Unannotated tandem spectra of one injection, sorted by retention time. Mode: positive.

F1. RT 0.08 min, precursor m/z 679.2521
622.0349; 4
367.1382; 5
366.1402; 26
365.1366; 100
365.0743; 5
339.1074; 2
338.1097; 12
337.1051; 56
243.1025; 3

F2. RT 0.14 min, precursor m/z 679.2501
622.0408; 3
367.1435; 5
366.1394; 23
365.1360; 100
339.1187; 3
338.1102; 12
337.1046; 48

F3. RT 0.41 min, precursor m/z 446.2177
245.1117; 9
231.0606; 4
217.0851; 6
203.0697; 3
187.1472; 9
187.1100; 4
149.0606; 12
148.0604; 4
133.1070; 7
132.1030; 100
129.1026; 5
120.0819; 4
106.0494; 3
105.0335; 4
88.0360; 3
87.1010; 4
86.0974; 70
84.0817; 5

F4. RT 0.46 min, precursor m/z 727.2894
506.2453; 29
495.1827; 7
417.1984; 11
399.1888; 15
318.1299; 10
300.1191; 15
292.1030; 27
275.0962; 11
274.0927; 100
256.0818; 12
215.0551; 7
214.0719; 7
204.0867; 17
197.0450; 19
186.0768; 10
167.0338; 19
126.0557; 8
121.0295; 7

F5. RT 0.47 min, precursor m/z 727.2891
506.2445; 26
417.1982; 11
399.1866; 14
318.1285; 11
300.1204; 16
292.1026; 29
275.0957; 13
274.0921; 100
256.0815; 13
215.0536; 8
214.0717; 7
204.0862; 15
197.0448; 19
186.0755; 10
179.0348; 7
167.0344; 22
126.0548; 8
121.0291; 7

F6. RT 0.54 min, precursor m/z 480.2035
337.1028; 3
319.1336; 3
230.1183; 3
189.0885; 3
168.0560; 3
167.0890; 12
166.0876; 79
149.0594; 8
144.0667; 4
131.0501; 5
121.0848; 9
120.0811; 100
116.0694; 6
103.0543; 4

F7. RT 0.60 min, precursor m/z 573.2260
393.1721; 27
375.1582; 32
365.1408; 32
357.1492; 51
337.1051; 33
328.1393; 23
327.1374; 100
325.1390; 21
261.1031; 12
249.1267; 24
228.0674; 15
216.1218; 15
201.1250; 12
182.1178; 22
159.0898; 13
150.0913; 15
150.0589; 13
138.0562; 16

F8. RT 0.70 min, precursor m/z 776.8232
606.3147; 11
605.3116; 32
516.2642; 20
498.2555; 12
417.1964; 10
399.1880; 18
292.1033; 34
275.0951; 11
274.0929; 100
256.0819; 8
229.1187; 9
204.0865; 16
197.0451; 12
186.0779; 9
179.0334; 10
167.0348; 22
157.0852; 13
121.0278; 12

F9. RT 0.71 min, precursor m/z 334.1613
247.1280; 2
201.1257; 3
201.0856; 3
175.0706; 3
164.1067; 3
157.0622; 8
150.0632; 12
149.0597; 100
132.1024; 3
115.0508; 3
106.0370; 3
105.0339; 29
86.0971; 7

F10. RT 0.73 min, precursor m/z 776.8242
606.3215; 11
605.3144; 28
516.2678; 16
498.2571; 10
417.1983; 9
399.1842; 12
292.1017; 32
275.0957; 12
274.0930; 100
256.0813; 11
215.0557; 7
204.0879; 14
197.0436; 14
179.0345; 8
167.0335; 18
157.0829; 12
126.0558; 7
121.0278; 9

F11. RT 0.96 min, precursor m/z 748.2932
537.1942; 19
506.2477; 49
417.1989; 18
399.1891; 28
334.1133; 24
318.1297; 17
316.1027; 70
300.1221; 36
292.1035; 27
274.0913; 100
256.0825; 22
204.0874; 32
197.0460; 26
196.0604; 15
186.0772; 26
182.0443; 16
179.0345; 33
167.0344; 24

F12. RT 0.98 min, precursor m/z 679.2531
490.2186; 3
467.2471; 11
449.2408; 4
437.2411; 10
435.2267; 5
377.1304; 3
366.1406; 25
365.1356; 100
338.1092; 12
337.1048; 53
335.1967; 5
320.1591; 3
307.2002; 6
305.1891; 5
277.1891; 6
230.1417; 3
194.1181; 4
133.0591; 3

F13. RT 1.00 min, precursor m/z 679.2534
676.2843; 3
467.2505; 5
437.2379; 7
435.2224; 4
367.1418; 3
366.1408; 25
365.1356; 100
350.1691; 3
338.1090; 15
337.1043; 58
324.1533; 3
320.1610; 5
307.1930; 3
277.1881; 4
245.0699; 4
230.1420; 3
196.1372; 4
194.1176; 3

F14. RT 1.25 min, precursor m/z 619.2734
558.0175; 33
541.0062; 9
540.0058; 100
477.9896; 35
475.9942; 23
457.9840; 6
455.9886; 17
415.9722; 14
413.9768; 12
395.9673; 4
393.9711; 17
373.1755; 7
353.9573; 4
351.9591; 7
331.9554; 7
291.9384; 3
289.9443; 5
287.9486; 3

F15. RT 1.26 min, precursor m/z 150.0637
106.0388; 5
105.0358; 100
96.0527; 4
95.0498; 41
77.0399; 26

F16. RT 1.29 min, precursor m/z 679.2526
436.2243; 2
435.2231; 9
366.1399; 20
365.1365; 100
350.1722; 3
338.1071; 10
337.1044; 57
324.1378; 3
320.1604; 5
274.0991; 3
209.1243; 2
196.1351; 3
138.0547; 2

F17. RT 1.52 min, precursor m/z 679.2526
367.1399; 3
366.1395; 22
365.1368; 100
338.1108; 12
337.1046; 50
167.0317; 2

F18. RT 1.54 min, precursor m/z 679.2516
622.0288; 3
602.0174; 3
367.1358; 2
366.1394; 32
366.0982; 3
365.1362; 100
338.1097; 7
337.1055; 62
274.0940; 2

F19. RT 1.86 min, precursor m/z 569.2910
533.2670; 9
392.1810; 5
389.2311; 12
372.2261; 5
371.2187; 16
353.2073; 24
335.1930; 5
324.2009; 17
323.1965; 100
277.1943; 4
230.1392; 6
212.1266; 5
210.1126; 7
196.1372; 21
164.1078; 14

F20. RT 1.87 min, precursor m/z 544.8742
424.1744; 5
338.1092; 17
337.1043; 100
233.0760; 18

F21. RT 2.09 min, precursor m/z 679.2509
366.1396; 23
365.1366; 100
338.1095; 9
337.1044; 58

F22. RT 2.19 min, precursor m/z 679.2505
622.0275; 2
367.1422; 2
366.1395; 22
365.1357; 100
339.1082; 2
338.1048; 7
337.1042; 52

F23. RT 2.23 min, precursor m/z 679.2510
622.0330; 3
367.1417; 5
366.1393; 24
365.1359; 100
339.1092; 2
338.1102; 10
337.1050; 62

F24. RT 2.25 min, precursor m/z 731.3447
731.3474; 7
713.3481; 9
695.3311; 17
622.0241; 11
551.2881; 8
534.2781; 7
533.2722; 15
389.2259; 13
377.0191; 6
371.2221; 13
353.2086; 31
324.1995; 13
323.1962; 100
274.0886; 10
245.1817; 11
213.1242; 33
210.1150; 9
196.1340; 19

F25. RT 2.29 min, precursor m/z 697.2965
495.1810; 10
455.1896; 9
446.2615; 28
428.2511; 18
329.1810; 12
292.1026; 27
275.0961; 16
274.0920; 100
256.0816; 14
228.1367; 16
219.1343; 12
215.0536; 12
204.0865; 20
197.0451; 17
186.0767; 18
167.0340; 31
126.0552; 8
121.0287; 15

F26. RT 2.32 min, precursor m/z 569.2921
551.2858; 3
533.2714; 5
389.2289; 8
372.2204; 3
371.2176; 13
353.2076; 11
325.2056; 4
324.1998; 20
323.1967; 100
277.1907; 6
245.1857; 11
230.1393; 7
210.1127; 6
196.1332; 15
194.1178; 3
186.1126; 3
164.1072; 12
86.0972; 3

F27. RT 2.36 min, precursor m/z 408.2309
372.2227; 10
371.2178; 38
353.2079; 17
325.2096; 10
324.2009; 19
323.1971; 77
258.1322; 10
245.1851; 12
231.1421; 12
230.1391; 100
212.1274; 43
197.1359; 7
196.1337; 30
194.1165; 11
186.1128; 8
168.1021; 9
164.1077; 29
86.0968; 13

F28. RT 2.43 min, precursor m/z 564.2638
552.2290; 11
533.2744; 7
389.2282; 15
371.2174; 20
353.2079; 17
323.1972; 100
277.1927; 7
245.1862; 14
230.1386; 10
218.1216; 5
217.1186; 57
212.1292; 6
210.1118; 8
196.1339; 27
186.1116; 5
164.1067; 17
86.0972; 7
70.0664; 4

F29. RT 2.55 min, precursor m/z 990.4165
884.4300; 5
573.2581; 4
495.1823; 4
460.2479; 4
459.2455; 18
366.1411; 4
293.1060; 5
292.1028; 37
275.0948; 11
274.0923; 100
256.0813; 7
215.0572; 6
204.0865; 15
197.0448; 8
186.0760; 9
168.0658; 4
167.0339; 9
126.0547; 4

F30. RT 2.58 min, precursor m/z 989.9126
495.1827; 5
460.2516; 6
459.2460; 26
366.1382; 5
293.1064; 5
292.1026; 49
276.0962; 5
275.0947; 15
274.0920; 100
256.0785; 6
238.0729; 5
215.0566; 5
204.0874; 18
197.0452; 10
186.0760; 6
179.0343; 6
168.0676; 6
167.0340; 15

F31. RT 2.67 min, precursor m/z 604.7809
417.1642; 4
405.1990; 7
358.1831; 5
357.1820; 18
277.0852; 6
249.0886; 5
229.1195; 5
218.1191; 11
217.1184; 100
213.1244; 21
201.1220; 6
199.1065; 5
192.1018; 4
129.1025; 4
120.0829; 4
116.0704; 4
86.0982; 6
70.0680; 7

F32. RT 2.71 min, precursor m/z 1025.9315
884.4406; 5
573.2487; 4
531.2872; 4
530.2832; 16
495.1797; 7
366.1411; 4
293.1061; 7
292.1023; 42
275.0953; 13
274.0923; 100
256.0822; 8
204.0873; 19
197.0449; 7
186.0762; 9
179.0334; 3
167.0340; 9
138.0556; 3
126.0561; 5

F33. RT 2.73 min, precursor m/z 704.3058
461.2798; 8
460.2753; 37
442.2658; 13
440.1927; 11
365.1372; 31
329.1797; 11
292.1018; 35
275.0952; 14
274.0932; 100
256.0819; 10
233.1482; 11
228.1335; 28
213.1232; 25
204.0863; 22
197.0446; 17
196.0596; 11
186.0757; 10
167.0338; 19

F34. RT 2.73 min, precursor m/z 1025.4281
916.4573; 4
884.4400; 4
531.2856; 4
530.2829; 13
495.1860; 5
366.1400; 4
293.1069; 5
292.1031; 37
275.0955; 13
274.0927; 100
256.0820; 9
204.0862; 22
197.0463; 7
186.0767; 10
168.0658; 4
167.0349; 8
138.0554; 4
126.0563; 4

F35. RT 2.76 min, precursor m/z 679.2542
524.2144; 2
497.1689; 6
367.1451; 5
366.1404; 25
365.1362; 100
349.1271; 2
338.1084; 12
337.1050; 53
274.0922; 3
217.1165; 5
213.1239; 5
144.0672; 3
85.0299; 2
70.0679; 2

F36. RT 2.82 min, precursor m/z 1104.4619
731.3136; 7
657.2394; 6
530.2786; 12
495.1807; 13
366.1382; 9
292.1014; 42
275.0916; 13
274.0935; 100
256.0826; 8
215.0542; 7
204.0865; 49
197.0424; 7
186.0776; 14
179.0343; 5
168.0658; 6
167.0350; 12
138.0553; 6
126.0551; 6

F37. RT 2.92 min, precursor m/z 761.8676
751.4364; 19
293.1106; 10
292.1035; 33
275.0942; 13
274.0916; 100
256.0807; 14
217.1189; 10
213.1241; 11
204.0870; 50
197.0442; 18
196.0591; 10
186.0762; 25
183.1506; 9
167.0334; 16
144.0658; 15
138.0538; 12
126.0537; 20
116.0714; 15

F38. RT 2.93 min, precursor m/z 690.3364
460.2116; 5
442.2032; 7
424.1934; 5
394.1842; 4
367.1172; 4
347.1293; 9
329.1172; 12
326.2100; 3
316.1463; 3
311.1087; 5
301.1232; 11
283.1052; 3
274.1059; 3
214.1281; 13
213.1236; 100
203.1071; 3
116.0711; 9
86.0976; 4

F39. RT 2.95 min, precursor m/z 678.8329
384.1429; 3
366.1386; 20
365.1364; 100
338.1085; 9
337.1046; 56
318.1319; 3
231.1013; 4
217.1165; 3
215.1406; 3
213.1218; 4
213.0884; 4
201.1271; 4
187.1054; 3
148.0589; 4
129.1038; 5
116.0716; 4
102.0513; 3
86.0990; 3

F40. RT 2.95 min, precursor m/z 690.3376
478.2200; 5
460.2124; 3
442.2002; 7
424.1918; 4
394.1804; 4
347.1289; 12
329.1168; 15
326.2021; 4
311.1065; 7
301.1251; 4
266.1070; 3
248.0912; 5
214.1270; 16
213.1237; 100
211.1458; 4
204.0879; 3
116.0717; 8
86.0974; 4

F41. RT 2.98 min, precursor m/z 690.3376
636.3101; 4
443.2016; 3
442.2038; 4
424.1877; 6
394.1781; 3
367.1144; 3
347.1260; 8
329.1198; 11
326.2073; 6
319.1318; 3
311.1062; 4
301.1209; 3
266.1060; 3
248.0942; 4
217.1169; 4
214.1282; 11
213.1238; 100
116.0714; 6

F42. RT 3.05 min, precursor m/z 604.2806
567.2554; 8
423.2127; 17
406.2081; 6
405.2032; 28
388.1915; 7
387.1925; 22
369.1836; 10
358.1858; 22
357.1815; 100
279.1699; 24
264.1234; 11
246.1140; 5
230.1173; 15
228.0994; 6
213.1239; 15
210.1130; 7
198.0918; 12
120.0811; 22

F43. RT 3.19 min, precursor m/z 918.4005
889.4706; 14
888.4698; 24
655.3661; 8
546.2971; 12
545.2937; 34
312.1925; 6
292.1025; 32
275.0960; 13
274.0919; 100
256.0801; 7
215.0553; 5
214.0720; 5
204.0865; 11
197.0441; 10
186.0774; 8
179.0337; 5
167.0345; 13
126.0558; 7

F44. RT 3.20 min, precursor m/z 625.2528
623.0323; 26
622.0294; 100
558.0166; 4
540.0064; 12
477.9904; 5
475.9940; 3
455.9884; 3
393.9698; 3

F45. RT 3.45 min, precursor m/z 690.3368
688.2806; 11
687.2843; 23
687.2294; 4
670.2631; 3
622.0403; 4
562.2657; 5
442.2056; 5
424.1876; 5
347.1273; 9
329.1180; 11
326.2036; 3
311.1125; 3
301.1235; 5
248.0941; 4
214.1266; 14
213.1237; 100
116.0748; 5
86.0953; 3

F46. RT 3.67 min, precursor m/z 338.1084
338.1107; 100
160.0443; 30
143.1150; 18
132.0810; 15
106.0648; 35
86.0985; 28
84.0813; 15

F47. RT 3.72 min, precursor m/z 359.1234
333.0909; 14
259.0726; 12
201.0659; 28
189.0687; 12
175.0870; 12
174.0582; 18
173.0713; 22
163.0811; 14
160.0434; 100
147.0921; 9
146.0608; 13
132.0820; 9
128.0528; 15
118.0660; 9
114.0379; 52
106.0658; 57
105.0341; 10
87.0271; 11

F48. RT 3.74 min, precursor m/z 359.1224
333.0900; 10
307.1096; 9
259.0729; 14
213.0671; 11
201.0663; 28
175.0876; 9
174.0591; 22
173.0713; 13
163.0766; 32
160.0431; 100
147.0933; 10
146.0610; 14
128.0542; 20
114.0377; 50
106.0654; 62
105.0349; 28
91.0556; 13
87.0275; 13

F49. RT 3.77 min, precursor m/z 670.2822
670.2829; 100
652.2661; 11
623.0321; 3
622.0325; 11
546.2706; 6
545.2683; 13
527.2594; 3
337.1018; 5
329.1161; 4
324.1384; 4
279.0815; 8
214.1295; 3
213.1237; 14

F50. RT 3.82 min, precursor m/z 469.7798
467.2643; 14
345.1745; 15
344.1729; 22
343.1675; 18
277.0951; 15
251.0789; 27
240.1113; 25
221.1439; 15
218.1008; 15
215.1429; 15
212.1354; 13
195.1201; 16
177.1107; 65
166.0894; 23
144.0783; 25
133.0866; 100
89.0618; 53
80.0551; 13

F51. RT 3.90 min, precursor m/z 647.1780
392.1599; 2
339.1138; 3
338.1086; 12
337.1044; 100
335.1826; 2
335.0609; 5
334.0653; 12
333.0624; 52
149.0601; 4

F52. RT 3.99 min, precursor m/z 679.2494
367.1470; 6
366.1396; 20
365.1368; 100
365.0308; 3
338.1075; 13
337.1057; 43
299.1395; 3
86.0963; 2

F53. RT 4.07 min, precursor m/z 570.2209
570.2235; 2
568.3376; 33
567.3352; 100
488.1698; 4
487.1669; 28
469.1571; 18
407.2104; 3
389.1993; 4
253.1947; 3
213.9709; 3
195.9578; 2
190.9536; 5
172.9433; 4
172.0425; 3
154.9326; 4

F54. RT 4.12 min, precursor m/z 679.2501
631.1984; 3
583.2497; 2
427.1734; 2
367.1451; 4
366.1378; 26
365.1357; 100
365.0835; 4
338.1099; 13
337.1045; 58
337.0435; 2
299.1364; 3

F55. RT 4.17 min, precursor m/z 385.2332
240.1595; 12
212.1663; 12
190.9531; 6
160.1002; 5
129.1097; 7
128.1077; 100

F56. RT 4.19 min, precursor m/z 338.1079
338.1104; 100
336.1835; 55

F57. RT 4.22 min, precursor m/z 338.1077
338.1086; 100
136.9239; 15

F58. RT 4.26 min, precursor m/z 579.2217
579.2229; 100
577.3402; 13
520.2283; 6
489.1784; 6
487.5439; 5
464.2809; 6
462.2591; 8
456.3137; 6
366.1266; 5
365.1414; 13
338.1063; 12
337.1050; 23
299.1403; 7
267.1582; 6

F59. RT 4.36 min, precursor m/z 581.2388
581.2403; 100
579.3523; 2
579.2317; 3
566.2205; 2
558.0247; 2
553.2419; 2
521.2188; 3
508.2101; 3
475.1802; 2
337.1072; 2
299.1381; 3
298.1275; 2
297.1236; 2
287.1328; 2
285.1202; 3
259.0868; 2
251.1142; 2
225.1022; 2

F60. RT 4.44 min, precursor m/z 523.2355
523.2368; 34
444.2833; 9
443.2795; 27
427.2721; 4
426.2724; 30
425.2684; 100
169.0496; 6
127.0397; 3

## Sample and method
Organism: Homo sapiens
Mass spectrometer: maXis
Preparation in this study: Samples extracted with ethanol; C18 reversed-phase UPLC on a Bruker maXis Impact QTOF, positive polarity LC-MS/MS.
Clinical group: healthy late preterm infant
Material: feces
Method: C18 RP-UPLC maXis Impact positive mode
Repository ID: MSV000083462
